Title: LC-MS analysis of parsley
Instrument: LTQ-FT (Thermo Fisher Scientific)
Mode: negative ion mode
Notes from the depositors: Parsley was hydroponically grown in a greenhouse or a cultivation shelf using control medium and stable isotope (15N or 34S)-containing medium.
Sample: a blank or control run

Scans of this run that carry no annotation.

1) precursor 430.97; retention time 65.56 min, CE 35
169.24 38
231.06 35
281.04 100
325.46 17
357.55 17
384.86 79
385.52 23
387.21 67
392.17 21
394.45 37
395.29 15
412.17 62
413.25 67
415.28 19

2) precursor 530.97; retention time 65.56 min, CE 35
273.21 44
327.26 56
328.46 38
331.13 93
332.86 47
381.14 57
428.16 40
473.20 63
485.18 100
486.34 63
493.48 64
510.77 60
512.52 60
513.53 89

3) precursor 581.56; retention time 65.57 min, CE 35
269.02 21
280.97 22
318.94 49
354.28 39
431.21 22
521.33 38
523.09 100
535.01 94
536.95 23
537.88 23
538.82 20
562.20 38
563.23 37
564.07 23

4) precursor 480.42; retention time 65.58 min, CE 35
152.72 17
169.02 42
253.95 30
272.14 15
281.04 100
282.94 17
331.12 38
394.15 24
419.38 21
433.94 28
443.94 47
444.58 22
459.03 14
462.18 48

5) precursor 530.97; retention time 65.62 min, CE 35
218.96 49
240.96 22
273.13 31
277.91 28
280.84 100
330.98 76
380.99 33
459.43 21
470.29 47
485.18 52
489.12 41
512.47 100
513.10 46
530.74 28

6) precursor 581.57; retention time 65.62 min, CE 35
269.30 35
280.90 32
331.01 85
335.26 32
431.01 32
465.12 33
520.24 69
521.18 54
535.73 95
537.44 100
546.23 31
554.33 52
563.20 57
564.12 42

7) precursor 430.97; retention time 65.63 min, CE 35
169.02 100
274.98 26
281.00 50
299.00 40
342.16 26
384.22 75
385.05 78
386.24 52
387.05 80
394.22 29
395.19 35
412.24 34
412.95 65
413.58 99

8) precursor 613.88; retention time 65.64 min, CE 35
289.29 30
338.29 22
462.31 16
479.94 38
518.41 20
540.04 31
555.22 22
560.23 35
569.03 14
577.50 72
578.93 15
580.56 24
593.59 100
595.46 19

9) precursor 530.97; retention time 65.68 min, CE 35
281.09 69
331.10 100
359.41 40
401.44 44
434.09 59
435.27 53
440.26 48
470.24 67
471.29 39
485.06 85
486.31 75
508.50 72
512.61 41
513.30 72

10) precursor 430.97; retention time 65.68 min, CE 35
155.16 18
168.92 38
231.10 14
280.87 47
343.32 11
359.38 14
373.36 12
385.15 100
386.18 88
387.16 40
405.26 16
411.15 22
412.36 23
413.24 63

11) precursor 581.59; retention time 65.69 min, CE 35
221.84 98
353.43 36
358.71 46
360.22 37
381.14 98
430.86 50
486.17 36
493.39 53
521.26 40
535.23 100
536.08 68
552.47 46
561.82 73
564.21 100

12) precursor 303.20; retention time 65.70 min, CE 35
285.19 100

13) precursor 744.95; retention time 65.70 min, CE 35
255.41 17
256.20 7
279.34 9
280.26 19
488.12 5
504.21 5
507.67 33
508.43 70
509.27 9
560.03 4
614.06 4
681.02 100
698.82 6
700.82 5

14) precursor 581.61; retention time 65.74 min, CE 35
281.00 25
330.95 63
381.06 35
381.90 23
409.20 36
424.68 41
464.93 32
481.32 22
496.85 35
513.05 22
534.69 36
535.36 100
541.08 29
563.35 44

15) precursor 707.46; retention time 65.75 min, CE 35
277.32 35
279.27 100
356.91 7
444.25 7
445.38 9
503.29 7
559.32 8
601.12 7
651.08 5
663.25 7
669.09 12
670.13 6
687.13 16
689.03 19

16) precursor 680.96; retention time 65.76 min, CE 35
281.20 36
354.97 22
362.77 21
480.94 100
535.12 39
557.26 21
593.75 39
600.27 34
612.93 29
636.89 56
643.66 36
662.30 40
662.91 26
667.27 24

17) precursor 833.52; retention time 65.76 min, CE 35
255.48 63
405.23 37
413.39 36
486.78 33
553.21 98
554.52 46
719.51 82
735.63 69
764.88 37
773.06 41
787.38 37
807.58 55
814.94 100
824.57 85

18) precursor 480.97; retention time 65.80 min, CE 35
168.92 33
245.07 25
281.16 100
311.29 16
378.41 20
407.31 22
412.76 16
421.13 23
435.16 59
437.31 29
443.32 17
444.71 17
445.38 17
463.33 33

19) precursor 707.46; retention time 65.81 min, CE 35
231.27 9
277.21 46
279.36 100
444.97 23
466.95 19
540.65 9
595.03 9
628.65 7
638.79 13
661.10 23
661.87 11
662.72 10
663.63 12
687.88 9

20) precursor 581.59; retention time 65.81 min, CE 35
281.13 22
331.21 34
357.02 19
381.35 40
397.26 28
438.26 16
461.41 20
485.17 31
535.53 100
537.11 30
541.28 45
558.40 43
562.14 14
564.17 22

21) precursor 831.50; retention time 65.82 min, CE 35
255.35 41
279.35 25
315.32 16
391.21 76
553.61 94
577.52 43
698.55 22
723.95 16
773.13 16
792.93 15
800.43 32
812.98 100
815.38 71
817.55 17

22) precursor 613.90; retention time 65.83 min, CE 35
285.35 31
313.26 26
402.03 26
466.30 42
511.84 29
525.29 63
538.59 31
543.92 65
567.86 100
569.61 42
590.75 52
593.81 29
595.37 78
596.10 49

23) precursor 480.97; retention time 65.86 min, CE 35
213.29 16
245.15 14
253.38 11
281.01 100
297.11 8
330.94 16
384.76 10
413.07 16
435.41 15
437.55 23
447.45 9
461.27 10
463.40 16
479.03 8

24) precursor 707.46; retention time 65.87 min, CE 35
277.23 44
279.23 100
297.34 7
445.28 12
447.38 12
594.21 10
634.45 19
660.97 19
663.24 31
667.30 19
675.38 15
677.67 13
687.30 16
697.93 12

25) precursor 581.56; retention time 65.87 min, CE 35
269.11 68
283.01 56
311.02 100
331.01 76
391.45 63
432.20 59
494.92 69
501.96 60
518.36 52
535.07 90
560.98 65
562.39 88
563.23 56
564.59 68

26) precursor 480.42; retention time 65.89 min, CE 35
169.08 56
218.96 27
280.88 100
331.06 82
335.26 30
383.88 26
405.90 24
412.88 24
416.22 24
434.24 48
436.12 93
437.27 24
444.13 39
462.28 38

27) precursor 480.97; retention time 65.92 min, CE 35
169.02 21
245.20 51
281.07 100
330.96 82
345.03 14
409.14 35
419.46 19
434.33 24
435.29 33
437.10 31
438.26 16
444.27 41
461.21 19
463.05 62

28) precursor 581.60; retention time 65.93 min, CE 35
280.97 72
331.15 55
353.36 61
380.94 91
484.34 99
496.98 53
523.39 61
527.30 49
535.11 98
536.78 100
541.04 85
562.08 64
563.23 57
567.32 60

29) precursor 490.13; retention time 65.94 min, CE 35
443.27 6
444.14 7
446.19 4
452.16 6
454.32 100
471.54 10

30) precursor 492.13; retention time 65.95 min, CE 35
200.81 3
305.12 4
396.05 4
441.26 8
445.36 43
446.17 63
447.88 12
454.23 34
456.29 100
474.53 13
477.31 3

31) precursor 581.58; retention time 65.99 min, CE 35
263.47 26
281.07 19
375.37 36
381.06 100
451.09 21
489.02 21
490.72 26
496.61 22
497.41 49
535.48 25
543.23 31
560.88 38
561.99 31
563.58 65

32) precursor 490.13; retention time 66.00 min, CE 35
397.80 5
428.48 4
444.34 4
454.17 100
471.59 3
472.41 5

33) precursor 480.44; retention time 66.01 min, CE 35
183.67 10
219.01 21
281.03 100
288.24 19
331.05 34
366.20 13
395.44 10
419.77 10
434.33 22
435.42 17
437.56 21
444.28 36
448.14 13
462.27 56

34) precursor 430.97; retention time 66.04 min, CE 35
169.02 46
230.93 14
280.82 15
383.55 14
384.40 15
385.10 100
386.68 70
387.41 22
395.29 14
397.40 35
411.18 18
412.29 55
413.18 36
415.18 9

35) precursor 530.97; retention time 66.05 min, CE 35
269.00 31
281.00 54
331.18 60
351.16 14
381.11 19
401.14 24
434.09 39
468.91 29
471.48 19
484.57 16
486.61 21
494.31 37
508.59 14
512.31 100

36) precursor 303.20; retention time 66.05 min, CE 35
285.22 100

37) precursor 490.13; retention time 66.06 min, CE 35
352.31 3
433.39 4
445.49 42
446.26 19
448.04 10
454.21 33
456.15 100
473.83 12

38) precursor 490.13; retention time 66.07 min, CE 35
367.25 3
421.93 4
443.58 12
444.22 14
452.23 3
454.27 100
461.99 4
471.27 4
472.62 5

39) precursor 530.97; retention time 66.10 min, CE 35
277.04 31
281.10 100
331.00 62
385.39 47
434.23 32
435.26 41
484.29 30
485.38 28
486.29 71
487.49 30
494.42 33
512.10 53
513.58 83
522.32 36

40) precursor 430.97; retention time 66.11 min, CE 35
160.86 7
169.03 49
277.34 8
280.97 50
305.17 8
342.37 23
353.20 15
385.26 44
386.39 36
387.30 29
395.11 8
411.03 14
412.48 43
413.23 100

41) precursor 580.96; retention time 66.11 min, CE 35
281.04 41
380.97 55
484.16 69
492.24 52
520.47 68
521.57 43
523.18 54
535.06 53
537.22 62
538.80 43
542.27 51
544.01 100
558.09 74
560.94 98

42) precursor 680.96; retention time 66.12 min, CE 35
250.25 9
319.23 9
331.09 11
481.13 9
497.18 11
612.52 13
617.41 16
634.48 100
638.75 11
647.12 13
651.50 29
660.86 13
662.56 9
671.73 10

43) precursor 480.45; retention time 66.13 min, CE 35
169.01 32
219.33 20
272.24 36
280.98 60
331.12 100
392.49 21
394.07 37
418.53 41
420.71 30
423.21 21
440.76 19
444.18 16
461.02 16
462.12 32

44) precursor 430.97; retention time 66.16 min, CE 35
168.88 36
280.96 38
345.12 23
362.30 26
368.96 24
384.81 33
385.61 38
386.80 100
394.15 33
395.31 40
397.41 26
411.19 22
412.62 74
413.35 22

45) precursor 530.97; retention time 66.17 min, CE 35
202.05 25
218.94 34
331.23 24
333.13 34
345.13 26
381.01 70
402.54 33
468.25 24
484.07 27
485.33 36
487.18 30
494.23 39
510.95 69
512.73 100

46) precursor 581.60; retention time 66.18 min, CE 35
221.81 33
286.91 35
293.09 80
331.05 45
359.38 34
380.95 28
402.89 45
412.54 33
417.15 26
491.43 26
506.74 30
524.38 39
535.35 31
537.44 100

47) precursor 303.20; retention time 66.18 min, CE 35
285.20 100
287.09 4

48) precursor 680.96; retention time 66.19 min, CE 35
218.99 36
279.17 71
297.08 88
368.88 36
378.38 41
381.09 61
455.99 100
571.62 36
578.56 38
606.17 55
634.01 97
643.99 68
651.57 46
653.51 63

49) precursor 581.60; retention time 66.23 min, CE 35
281.11 46
301.56 39
387.12 33
465.34 29
483.11 30
485.24 40
490.95 85
494.78 46
501.47 30
537.44 47
539.89 29
545.87 73
562.24 47
581.36 100

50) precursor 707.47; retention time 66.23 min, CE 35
225.04 8
277.24 78
279.39 100
441.09 13
447.42 9
523.04 14
571.21 8
590.39 17
600.97 18
603.09 10
661.07 21
663.26 15
675.34 8
689.18 31

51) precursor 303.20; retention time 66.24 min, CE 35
285.21 100

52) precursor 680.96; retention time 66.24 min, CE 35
281.09 65
318.41 45
369.12 35
393.19 24
599.07 49
622.43 44
635.13 33
640.05 21
641.14 42
645.12 23
653.39 23
660.13 34
661.11 40
662.82 100

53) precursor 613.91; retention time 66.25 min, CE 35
256.19 23
443.02 32
521.33 23
550.72 24
566.85 45
568.08 100
569.37 54
575.07 39
577.63 50
583.15 31
593.81 83
595.35 42
596.50 49
599.33 28

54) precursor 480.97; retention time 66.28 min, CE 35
168.91 21
218.87 21
245.12 33
281.01 38
291.53 21
330.93 100
409.06 26
435.71 17
437.14 51
441.14 29
444.57 34
445.20 14
462.09 23
463.39 23

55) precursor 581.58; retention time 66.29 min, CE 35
219.14 39
281.14 49
331.77 55
381.20 83
493.11 61
493.81 37
509.21 42
521.38 37
522.93 48
535.51 72
536.75 100
537.50 98
546.02 96
563.01 46

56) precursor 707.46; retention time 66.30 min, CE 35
277.19 58
279.26 100
371.15 13
387.09 8
447.50 13
571.01 10
611.76 7
618.19 11
626.81 10
661.15 10
673.67 7
686.76 16
689.29 25
690.07 10

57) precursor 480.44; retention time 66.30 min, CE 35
168.98 44
281.08 100
330.93 78
333.16 24
393.94 16
395.51 33
411.08 44
434.09 51
434.74 17
435.80 29
443.89 65
453.18 21
460.19 54
477.03 40

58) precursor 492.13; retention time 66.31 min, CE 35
401.98 6
445.39 86
446.47 17
448.07 8
454.32 51
456.21 100
463.81 4
473.40 4
474.15 13
489.54 4

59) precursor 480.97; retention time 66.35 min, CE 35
209.00 19
219.08 26
231.18 26
245.27 39
254.81 36
281.10 100
297.11 37
331.06 73
357.67 23
385.22 44
434.33 60
462.68 26
463.34 21
477.35 25

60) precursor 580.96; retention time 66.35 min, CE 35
282.07 19
381.05 29
403.45 16
457.82 15
475.59 22
484.29 40
496.16 23
517.29 18
520.38 22
534.37 29
535.52 39
537.19 37
540.96 28
563.02 100
